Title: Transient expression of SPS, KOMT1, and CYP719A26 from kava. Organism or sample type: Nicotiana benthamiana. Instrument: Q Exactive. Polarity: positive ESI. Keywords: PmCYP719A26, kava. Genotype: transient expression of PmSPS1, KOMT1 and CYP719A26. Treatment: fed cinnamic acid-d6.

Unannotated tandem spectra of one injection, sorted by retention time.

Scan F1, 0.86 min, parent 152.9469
{70.9796,21 / 84.0112,33 / 88.9901,19 / 102.0218,40 / 107.0007,7 / 112.0059,46 / 120.0321,7 / 130.0165,100 / 148.0270,9}

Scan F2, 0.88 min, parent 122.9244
{56.9650,42 / 61.0073,2 / 70.0125,27 / 79.0178,100 / 88.0230,54 / 97.0282,3}

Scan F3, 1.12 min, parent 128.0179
{55.0544,4 / 56.9650,100 / 62.0186,8 / 72.9940,3 / 74.9753,7 / 81.9992,20 / 82.0650,28 / 84.0148,6 / 87.0439,4 / 91.0045,34 / 95.9966,6 / 100.0100,7 / 100.0755,5 / 100.9909,21 / 105.0019,24 / 110.0598,4 / 110.9754,7 / 114.0072,21 / 119.0013,6}

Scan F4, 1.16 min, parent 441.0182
{56.9649,3 / 100.9909,4 / 144.9808,3 / 162.9910,3 / 165.0069,4 / 172.9754,16 / 190.9860,71 / 208.9965,100 / 217.0015,4 / 227.0072,7 / 235.0120,5 / 244.9965,10 / 263.0072,4 / 270.9755,14 / 288.9861,64 / 306.9966,26}

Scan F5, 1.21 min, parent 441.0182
{56.9649,2 / 100.9908,5 / 119.0013,2 / 144.9810,3 / 146.9963,3 / 162.9913,3 / 165.0068,5 / 172.9754,15 / 190.9861,73 / 208.9967,100 / 217.0014,5 / 226.9858,2 / 227.0074,6 / 235.0123,4 / 244.9964,12 / 263.0067,5 / 270.9756,14 / 288.9863,64 / 306.9969,26}

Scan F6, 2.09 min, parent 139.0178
{56.9650,100 / 61.0397,3 / 79.0212,38 / 97.9913,8 / 111.0440,13 / 122.0682,5}

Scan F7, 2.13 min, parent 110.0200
{72.9370,2 / 77.9987,14 / 87.0040,100 / 90.9475,3 / 96.0092,10}

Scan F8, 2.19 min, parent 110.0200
{72.9370,3 / 77.9987,13 / 87.0040,100 / 90.9476,3 / 96.0092,10}

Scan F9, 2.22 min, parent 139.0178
{56.9650,100 / 79.0211,37 / 93.0332,3 / 97.9912,8 / 111.0440,10 / 116.0018,4 / 122.0683,3}

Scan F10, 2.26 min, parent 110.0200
{72.9370,3 / 77.9986,14 / 87.0039,100 / 90.9476,3 / 96.0092,10}

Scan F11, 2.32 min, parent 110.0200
{72.9370,2 / 77.9987,15 / 87.0039,100 / 90.9476,3 / 96.0092,10}

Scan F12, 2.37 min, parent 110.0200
{72.9371,2 / 77.9987,14 / 87.0040,100 / 90.9475,3 / 96.0092,10}

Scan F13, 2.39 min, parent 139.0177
{56.9650,100 / 79.0212,25 / 93.0334,4 / 97.9913,8 / 111.0439,9 / 116.0015,2 / 122.0679,12}

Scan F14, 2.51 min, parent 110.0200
{72.9370,2 / 77.9986,14 / 87.0039,100 / 90.9476,3 / 96.0092,10}

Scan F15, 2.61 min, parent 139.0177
{56.9650,100 / 79.0211,22 / 97.9911,7 / 111.0439,7 / 122.0680,4}

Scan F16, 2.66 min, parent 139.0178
{56.9650,100 / 79.0211,19 / 97.9914,10 / 111.0439,14 / 116.0019,2 / 122.0678,4}

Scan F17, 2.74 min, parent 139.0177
{56.9650,100 / 79.0211,16 / 97.9911,9 / 111.0438,9 / 116.0018,3}

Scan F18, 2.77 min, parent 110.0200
{72.9370,2 / 77.9986,13 / 87.0039,100 / 90.9476,2 / 96.0092,10}

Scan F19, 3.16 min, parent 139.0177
{56.9650,100 / 79.0212,11 / 97.9913,9 / 111.0439,8}

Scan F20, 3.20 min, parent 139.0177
{56.9650,100 / 79.0212,12 / 97.9911,8 / 111.0440,9}

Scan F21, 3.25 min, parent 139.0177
{56.9650,100 / 79.0210,12 / 93.0527,2 / 97.9912,6 / 109.0522,6 / 110.0543,16 / 111.0439,6 / 111.0633,31 / 122.0679,4}

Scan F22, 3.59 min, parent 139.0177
{56.9650,100 / 79.0211,8 / 95.0488,2 / 97.9912,9 / 111.0439,10}

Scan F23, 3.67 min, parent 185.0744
{84.9596,59 / 102.9700,10 / 117.9796,4 / 125.9860,8 / 137.0568,3 / 138.0627,8 / 143.9967,9 / 147.0406,3 / 148.0469,10 / 149.0535,3 / 162.0075,4 / 165.0514,27 / 166.0576,100 / 167.0638,24}

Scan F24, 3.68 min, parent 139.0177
{56.9650,100 / 65.0387,2 / 79.0211,6 / 93.0333,5 / 97.9913,7 / 111.0439,14}

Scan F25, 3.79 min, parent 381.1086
{50.9362,2 / 58.9956,2 / 64.9110,2 / 80.0871,3 / 87.0430,2 / 158.8202,4 / 167.0635,10 / 179.0315,5 / 189.0466,18 / 197.0421,14 / 200.9730,3 / 215.0521,37 / 277.0027,2 / 335.1041,3 / 335.7198,3 / 363.0983,10 / 381.1090,100}

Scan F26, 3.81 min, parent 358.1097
{89.0595,3 / 103.0388,4 / 133.0861,2 / 135.0439,3 / 136.0474,2 / 145.0286,4 / 146.0316,5 / 163.0388,72 / 164.0421,100 / 165.0439,48 / 166.0464,34 / 166.0578,47}

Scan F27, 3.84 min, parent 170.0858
{95.0793,2 / 122.0677,4 / 123.0742,11 / 124.0815,2 / 150.0627,34 / 151.0690,100 / 152.0752,26 / 170.0852,5}

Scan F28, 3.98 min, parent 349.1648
{85.0283,4 / 145.0492,2 / 150.0627,29 / 151.0690,95 / 152.0752,56 / 170.0857,100}

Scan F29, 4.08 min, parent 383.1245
{58.9894,2 / 158.8119,4 / 185.0418,100 / 221.0735,24 / 267.2141,3 / 317.2042,3 / 383.1248,41}

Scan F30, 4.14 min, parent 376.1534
{149.0536,2 / 163.0390,8 / 164.0424,3 / 165.0518,11 / 166.0576,75 / 167.0638,100}

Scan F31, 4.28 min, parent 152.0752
{88.0043,5 / 88.0229,4 / 96.0855,21 / 124.0804,85 / 152.0752,100}

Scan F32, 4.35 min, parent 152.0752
{88.0043,2 / 96.0855,20 / 124.0804,82 / 152.0752,100}

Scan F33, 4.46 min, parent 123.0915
{56.9649,40 / 61.0073,2 / 70.0125,27 / 79.0177,100 / 88.0230,35 / 123.0914,13}

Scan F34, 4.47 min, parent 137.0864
{91.0539,2 / 109.0918,100 / 137.0867,48}

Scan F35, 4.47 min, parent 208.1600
{84.9596,100 / 102.9702,11 / 125.9861,19 / 137.0866,25 / 143.9967,12 / 208.1599,21}

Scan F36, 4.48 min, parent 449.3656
{72.0807,12 / 116.1070,4 / 137.0866,31 / 208.1600,71 / 225.1864,100}

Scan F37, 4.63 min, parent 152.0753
{88.0040,2 / 96.0855,25 / 124.0804,93 / 152.0753,100}

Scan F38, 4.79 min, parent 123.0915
{56.9649,37 / 70.0125,27 / 79.0177,100 / 88.0230,33 / 123.0914,15}

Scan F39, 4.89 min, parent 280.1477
{137.0564,3 / 138.0627,100 / 139.0690,93 / 280.1477,30}

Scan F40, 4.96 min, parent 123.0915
{56.9649,39 / 61.0072,2 / 70.0125,28 / 79.0177,100 / 88.0230,33 / 123.0914,17}

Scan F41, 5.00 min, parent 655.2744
{177.0790,100 / 185.0418,40 / 339.1315,39}

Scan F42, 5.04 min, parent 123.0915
{56.9649,39 / 70.0125,27 / 79.0177,100 / 88.0229,33 / 123.0914,17}

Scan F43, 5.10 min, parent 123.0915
{56.9649,39 / 61.0073,2 / 70.0125,27 / 79.0177,100 / 88.0229,32 / 123.0914,17}

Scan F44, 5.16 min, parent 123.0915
{56.9649,39 / 61.0072,2 / 70.0125,26 / 79.0177,100 / 88.0230,34 / 123.0914,17}

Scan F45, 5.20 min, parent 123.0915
{56.9649,40 / 61.0073,2 / 70.0125,28 / 79.0177,100 / 88.0230,36 / 123.0914,19}

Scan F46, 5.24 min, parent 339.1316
{177.0791,18 / 185.0418,100 / 339.1315,30}

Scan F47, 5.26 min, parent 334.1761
{85.0282,8 / 97.0283,2 / 127.0388,2 / 135.0740,24 / 136.0803,51 / 137.0865,19 / 145.0492,3 / 155.0970,100}

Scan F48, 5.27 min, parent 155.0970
{107.0792,9 / 108.0855,18 / 109.0917,3 / 135.0740,54 / 136.0803,100 / 137.0865,16 / 155.0971,5}

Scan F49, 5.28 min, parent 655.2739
{177.0790,13 / 185.0418,74 / 339.1315,100}

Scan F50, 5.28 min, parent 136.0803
{108.0855,100 / 136.0802,54}

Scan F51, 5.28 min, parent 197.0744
{92.0572,3 / 120.0524,3 / 136.0779,3 / 137.0844,5 / 147.0408,8 / 148.0470,32 / 149.0533,8 / 165.0517,5 / 166.0575,18 / 167.0637,5 / 177.0512,27 / 178.0575,100 / 179.0638,29 / 197.0742,4}
